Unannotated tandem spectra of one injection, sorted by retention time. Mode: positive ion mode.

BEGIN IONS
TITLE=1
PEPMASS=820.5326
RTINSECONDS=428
211.133 12
212.135 2
323.256 2
498.284 5
499.291 2
519.260 14
520.267 100
521.270 36
522.275 5
538.280 1
END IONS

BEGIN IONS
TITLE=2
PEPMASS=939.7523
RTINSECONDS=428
210.122 5
323.251 7
339.219 13
357.229 35
358.233 8
375.241 32
376.242 5
497.281 6
498.294 6
520.265 12
639.488 100
640.494 24
641.480 7
642.490 7
END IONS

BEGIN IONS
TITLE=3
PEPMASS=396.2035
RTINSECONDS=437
131.001 20
167.037 16
169.051 35
170.995 28
177.003 32
183.027 16
185.046 17
187.024 24
189.005 27
201.046 18
215.057 100
284.090 29
351.163 19
371.187 34
END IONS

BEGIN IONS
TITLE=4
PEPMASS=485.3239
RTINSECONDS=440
83.089 6
180.995 5
184.074 8
187.036 100
188.039 11
192.028 7
196.110 20
197.118 73
198.122 11
211.132 38
212.132 11
321.277 100
322.284 21
485.320 39
END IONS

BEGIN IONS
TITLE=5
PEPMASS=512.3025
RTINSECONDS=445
196.111 3
197.118 32
198.120 4
199.097 1
210.127 14
211.134 100
212.137 16
213.143 2
223.098 1
225.152 1
239.167 3
484.275 2
497.277 2
512.302 29
END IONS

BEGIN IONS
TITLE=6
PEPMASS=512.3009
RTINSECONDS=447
196.112 6
197.118 32
198.120 3
210.128 14
211.134 100
212.138 14
213.140 2
225.150 2
239.165 4
240.165 1
484.270 1
497.279 2
512.302 24
END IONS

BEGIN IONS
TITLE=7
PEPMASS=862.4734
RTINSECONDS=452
196.112 3
197.116 5
198.121 1
210.126 11
211.134 100
212.139 15
266.129 1
282.151 1
371.199 1
504.826 1
511.207 21
511.275 1
512.224 3
513.212 2
END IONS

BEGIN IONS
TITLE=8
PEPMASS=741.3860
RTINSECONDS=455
182.106 17
183.113 23
199.108 21
212.118 10
213.125 42
214.128 7
326.152 4
453.227 17
454.234 100
455.239 33
456.238 5
467.246 13
468.250 74
469.254 20
END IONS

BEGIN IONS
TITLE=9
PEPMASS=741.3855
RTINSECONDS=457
182.111 14
183.110 18
199.108 10
212.123 9
213.123 48
214.125 8
326.153 5
453.230 21
454.234 100
455.236 24
467.246 14
468.248 78
469.252 17
470.259 6
END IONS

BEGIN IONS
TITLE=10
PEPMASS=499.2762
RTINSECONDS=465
195.101 2
196.112 9
197.118 32
198.124 4
209.119 1
210.127 23
211.134 100
212.137 15
283.152 2
310.183 2
362.709 2
481.245 3
482.251 14
483.259 6
END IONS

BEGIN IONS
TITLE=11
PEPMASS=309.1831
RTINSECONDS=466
182.099 5
195.102 6
196.111 29
197.118 90
198.122 12
210.128 17
211.134 100
212.137 17
250.112 6
264.124 8
265.134 54
266.139 8
277.096 6
296.154 3
END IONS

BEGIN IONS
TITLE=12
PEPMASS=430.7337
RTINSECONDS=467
196.111 4
197.118 3
207.105 3
210.126 10
211.134 100
212.137 16
213.140 2
234.092 5
235.097 53
236.102 9
237.112 4
345.170 5
380.150 4
381.157 2
END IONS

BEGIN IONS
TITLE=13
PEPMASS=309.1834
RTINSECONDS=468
195.101 4
196.111 45
197.118 100
198.121 18
210.127 15
211.134 96
212.138 17
223.119 3
249.103 3
250.109 6
264.126 13
265.133 62
266.135 15
296.153 4
END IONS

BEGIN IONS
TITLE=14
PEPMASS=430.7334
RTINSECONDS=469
109.064 4
151.077 3
163.071 3
196.114 7
197.118 7
210.129 11
211.134 100
212.136 21
234.092 6
235.097 52
236.100 11
317.178 6
345.173 9
346.180 4
END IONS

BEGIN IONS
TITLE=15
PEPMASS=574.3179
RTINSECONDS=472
93.071 1
196.112 5
197.120 9
207.137 1
210.127 19
211.134 100
212.137 17
232.008 2
249.145 2
333.238 2
522.124 1
571.394 2
572.396 1
574.317 2
END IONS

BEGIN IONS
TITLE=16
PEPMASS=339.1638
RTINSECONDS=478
130.999 31
140.985 42
143.000 36
157.015 50
169.018 27
170.996 45
174.990 62
185.010 52
186.993 31
189.005 100
191.001 42
199.025 28
337.205 50
337.274 34
END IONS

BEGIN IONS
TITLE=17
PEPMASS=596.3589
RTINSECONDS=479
95.085 2
196.114 4
197.118 34
198.122 5
210.126 7
211.134 100
212.137 18
319.189 2
337.205 11
355.213 3
412.247 2
440.236 2
581.324 2
596.360 42
END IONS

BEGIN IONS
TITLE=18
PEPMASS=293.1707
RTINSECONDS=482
133.974 4
148.961 4
196.112 45
197.118 100
198.122 26
204.869 5
211.137 26
212.140 9
221.113 4
263.117 12
264.120 18
265.126 4
275.131 4
275.968 4
END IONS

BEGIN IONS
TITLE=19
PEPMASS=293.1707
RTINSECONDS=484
119.968 5
184.110 8
196.112 67
197.120 100
198.122 12
210.127 13
211.133 20
212.137 12
263.115 9
264.129 16
264.165 6
266.133 7
276.123 6
278.197 6
END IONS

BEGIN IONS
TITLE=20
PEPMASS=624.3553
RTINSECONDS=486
210.127 5
211.135 61
212.137 8
331.957 2
393.974 4
413.977 2
415.970 2
455.989 4
475.995 3
477.991 5
540.008 12
541.008 2
558.015 4
622.030 100
END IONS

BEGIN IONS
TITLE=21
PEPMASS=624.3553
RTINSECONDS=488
210.128 4
211.134 33
212.137 6
331.954 2
393.974 3
413.976 3
455.990 3
475.997 3
477.989 5
540.006 12
541.008 2
558.017 4
622.030 100
622.339 2
END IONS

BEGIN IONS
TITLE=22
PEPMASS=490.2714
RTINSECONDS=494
195.099 5
196.109 7
197.120 10
210.128 44
211.134 100
212.139 13
352.701 9
353.197 10
353.700 13
354.209 6
354.703 6
363.173 9
412.179 12
487.370 6
END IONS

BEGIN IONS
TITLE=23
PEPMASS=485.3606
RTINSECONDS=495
173.004 2
180.080 3
183.105 2
196.109 3
197.117 22
198.116 2
204.079 2
211.135 10
238.917 2
240.145 3
384.735 2
439.307 2
469.338 2
485.358 100
END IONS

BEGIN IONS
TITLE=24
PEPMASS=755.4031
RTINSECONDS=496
181.101 2
182.105 13
183.113 20
184.117 6
191.092 2
212.117 9
213.123 53
214.127 7
326.151 3
358.178 2
467.243 15
468.250 100
469.254 32
470.257 6
END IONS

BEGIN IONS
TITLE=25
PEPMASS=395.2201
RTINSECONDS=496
116.986 16
145.014 14
148.963 21
156.978 14
158.996 13
161.011 13
170.996 47
173.010 29
174.991 100
177.003 41
181.053 13
189.005 95
191.011 16
203.019 25
END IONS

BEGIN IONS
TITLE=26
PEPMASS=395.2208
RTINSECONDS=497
116.974 26
131.000 39
143.001 26
148.962 31
153.021 24
167.035 27
170.995 26
173.010 24
174.989 100
176.988 30
177.006 40
189.005 76
191.003 23
367.202 24
END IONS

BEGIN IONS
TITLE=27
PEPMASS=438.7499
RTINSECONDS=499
118.008 3
191.020 3
195.099 5
209.119 13
210.128 14
211.133 100
212.136 20
232.054 3
235.097 3
237.113 13
273.101 3
319.190 5
347.181 3
414.202 4
END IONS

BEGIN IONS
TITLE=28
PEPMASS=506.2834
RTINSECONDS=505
135.119 2
196.112 3
197.119 35
198.120 6
210.129 22
211.134 100
212.137 17
213.143 2
283.156 3
407.272 2
495.264 4
496.269 16
497.267 5
498.286 3
END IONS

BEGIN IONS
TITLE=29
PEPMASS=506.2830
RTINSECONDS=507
195.106 4
196.110 6
197.117 18
198.118 4
204.015 3
210.125 24
211.134 100
212.137 16
215.187 3
243.182 3
283.158 6
442.259 3
496.276 12
497.268 5
END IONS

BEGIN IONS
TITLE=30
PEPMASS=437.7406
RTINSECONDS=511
191.095 2
195.102 3
196.114 2
210.128 7
211.135 100
212.137 24
234.096 5
235.097 51
236.102 16
237.115 6
263.090 3
317.177 4
345.169 6
380.147 6
END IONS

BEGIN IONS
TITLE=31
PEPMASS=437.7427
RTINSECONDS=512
195.104 2
197.118 2
207.104 3
210.127 9
211.135 100
212.137 16
234.088 4
235.098 58
236.102 11
237.111 5
345.172 2
380.151 3
412.177 2
END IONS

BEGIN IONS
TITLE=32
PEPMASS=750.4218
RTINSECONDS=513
97.070 3
184.077 5
210.128 23
211.134 100
212.139 20
227.105 3
239.895 3
412.239 3
440.240 9
441.244 6
482.861 3
622.343 11
623.339 5
719.964 3
END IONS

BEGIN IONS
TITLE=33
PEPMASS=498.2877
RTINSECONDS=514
157.984 3
173.117 2
192.101 16
197.126 3
210.132 10
211.133 100
212.139 10
330.201 2
335.210 8
336.218 4
438.266 15
439.264 6
445.229 3
498.286 3
END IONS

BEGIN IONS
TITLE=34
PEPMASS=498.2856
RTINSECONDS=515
192.102 17
193.105 4
195.102 4
197.117 5
210.126 12
211.134 100
212.138 15
328.189 4
335.212 28
336.220 7
437.254 2
438.265 13
439.268 6
440.286 3
END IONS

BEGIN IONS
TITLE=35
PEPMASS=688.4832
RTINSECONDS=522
175.131 9
196.108 9
197.119 100
198.123 20
211.137 10
219.174 81
220.177 8
235.131 7
252.080 7
470.252 27
471.243 8
503.084 8
563.400 8
679.458 7
END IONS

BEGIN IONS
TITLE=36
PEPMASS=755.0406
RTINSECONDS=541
117.096 75
175.131 90
176.133 51
278.021 45
337.214 46
389.256 60
447.299 92
487.328 56
505.336 62
545.366 59
563.380 100
621.410 73
679.458 56
737.493 64
END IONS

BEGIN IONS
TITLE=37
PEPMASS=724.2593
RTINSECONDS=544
351.133 2
406.753 2
627.169 4
667.204 11
668.230 4
669.204 3
679.226 2
683.236 100
683.546 3
684.238 43
685.230 53
685.359 2
686.232 17
687.209 2
END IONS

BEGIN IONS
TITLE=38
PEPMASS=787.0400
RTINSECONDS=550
117.108 5
184.071 6
211.131 6
390.259 9
447.284 12
505.338 14
506.326 6
509.903 5
563.371 8
564.379 9
621.423 5
679.465 6
737.520 7
787.043 100
END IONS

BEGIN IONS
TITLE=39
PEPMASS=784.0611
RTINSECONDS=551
117.090 25
175.134 24
184.074 55
233.172 50
331.211 33
389.253 47
445.270 23
447.292 100
505.330 23
563.380 44
621.423 65
679.462 32
737.493 25
738.508 26
END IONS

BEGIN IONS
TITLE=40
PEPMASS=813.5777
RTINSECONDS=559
117.091 100
175.137 67
233.174 86
291.214 45
389.250 50
429.282 40
447.291 60
448.303 39
505.344 94
563.385 59
564.374 63
621.423 48
679.459 81
737.506 100
END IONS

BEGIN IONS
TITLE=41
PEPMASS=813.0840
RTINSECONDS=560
117.091 55
175.131 34
184.070 42
313.195 55
389.258 49
447.292 77
448.302 37
503.320 28
505.333 73
563.378 97
621.422 100
679.466 28
737.507 64
795.545 59
END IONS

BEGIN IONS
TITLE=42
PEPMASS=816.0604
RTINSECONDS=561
117.088 7
176.135 6
313.196 8
389.255 12
447.293 19
448.286 7
506.342 8
563.379 10
564.374 7
679.459 10
680.492 6
737.496 12
795.537 9
816.060 100
END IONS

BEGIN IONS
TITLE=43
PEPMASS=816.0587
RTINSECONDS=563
184.073 22
185.086 10
285.812 10
389.253 22
446.298 10
447.288 9
505.324 9
563.375 11
621.412 15
680.481 11
735.485 8
737.499 11
814.557 33
816.060 100
END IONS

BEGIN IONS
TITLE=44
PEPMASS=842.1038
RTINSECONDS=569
115.076 32
175.131 65
389.254 69
447.293 42
505.334 100
506.337 36
563.375 59
621.425 40
622.410 28
679.463 64
680.461 29
737.501 33
738.502 26
795.540 28
END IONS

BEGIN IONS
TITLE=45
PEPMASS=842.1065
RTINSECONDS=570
117.090 81
157.119 34
175.130 63
233.175 52
371.249 37
447.296 82
505.337 100
563.380 63
564.375 66
621.413 48
622.421 47
679.469 55
737.500 53
795.553 50
END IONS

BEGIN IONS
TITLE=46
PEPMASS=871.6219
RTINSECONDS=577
157.119 51
175.133 100
215.145 42
331.207 43
389.250 63
447.292 55
505.336 64
563.377 46
564.373 45
621.409 79
622.424 46
679.471 82
795.544 79
853.589 55
END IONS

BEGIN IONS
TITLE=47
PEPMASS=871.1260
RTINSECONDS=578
117.093 37
175.132 30
233.173 39
273.186 27
313.200 24
389.246 24
447.292 100
448.301 25
505.339 58
563.373 84
621.423 49
679.456 33
680.465 29
795.542 25
END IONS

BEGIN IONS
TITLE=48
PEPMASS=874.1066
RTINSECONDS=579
157.120 6
389.250 9
447.290 14
505.345 13
506.335 5
563.377 25
621.415 23
622.413 6
679.462 16
737.501 9
795.549 9
853.577 9
871.625 8
874.106 100
END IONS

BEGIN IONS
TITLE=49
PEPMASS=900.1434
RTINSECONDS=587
115.074 39
157.117 41
175.133 55
233.177 34
367.277 35
389.255 46
447.296 91
505.339 98
563.382 38
621.420 58
679.460 53
737.510 100
738.500 79
853.580 46
END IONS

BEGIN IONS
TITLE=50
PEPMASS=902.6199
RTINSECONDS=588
117.090 5
233.176 5
389.254 7
447.289 10
505.338 14
561.368 6
563.373 15
564.374 6
621.421 8
679.460 12
737.502 7
795.543 8
853.603 7
902.624 100
END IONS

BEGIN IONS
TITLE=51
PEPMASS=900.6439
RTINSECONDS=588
117.092 36
175.136 57
233.174 35
331.212 38
389.249 60
447.294 100
505.343 88
563.384 75
564.391 33
621.421 81
679.462 51
737.512 59
796.556 31
853.589 48
END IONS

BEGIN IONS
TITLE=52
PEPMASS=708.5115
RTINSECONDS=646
439.203 19
440.210 4
495.266 100
496.270 22
497.273 9
551.329 98
552.331 25
553.332 5
607.393 71
608.395 31
609.397 6
663.452 54
664.458 17
665.455 4
END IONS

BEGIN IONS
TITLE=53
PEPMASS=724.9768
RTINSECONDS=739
582.017 6
602.023 6
663.942 3
681.954 11
683.950 22
685.948 6
701.960 100
702.960 14
703.958 45
704.963 4
711.954 14
712.961 4
713.957 6
724.970 6
END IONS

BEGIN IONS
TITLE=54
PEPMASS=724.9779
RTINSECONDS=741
582.022 10
602.027 7
681.953 14
683.950 17
684.954 4
685.947 8
701.961 100
702.968 17
703.958 45
704.963 3
711.958 13
712.949 4
713.953 5
724.972 4
END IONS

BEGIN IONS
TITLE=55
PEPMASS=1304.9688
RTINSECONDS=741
602.020 2
622.028 3
638.682 2
681.965 3
683.952 17
684.949 3
685.948 8
701.961 100
702.958 17
703.958 48
704.959 6
711.955 13
713.962 6
1304.973 19
END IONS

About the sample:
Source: Mus musculus
Mass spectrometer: impact
Study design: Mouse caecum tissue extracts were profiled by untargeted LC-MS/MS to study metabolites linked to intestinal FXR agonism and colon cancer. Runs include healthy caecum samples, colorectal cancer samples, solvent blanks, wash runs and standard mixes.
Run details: extract: methanol-water (1:1); material: caecum tissue; health: healthy; method: C18 RP-UHPLC, Bruker Maxis Impact, positive ESI
Study: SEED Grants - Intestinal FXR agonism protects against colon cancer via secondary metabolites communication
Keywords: SEED Grants, Mouse, GNPS, Metabolomics
Accession: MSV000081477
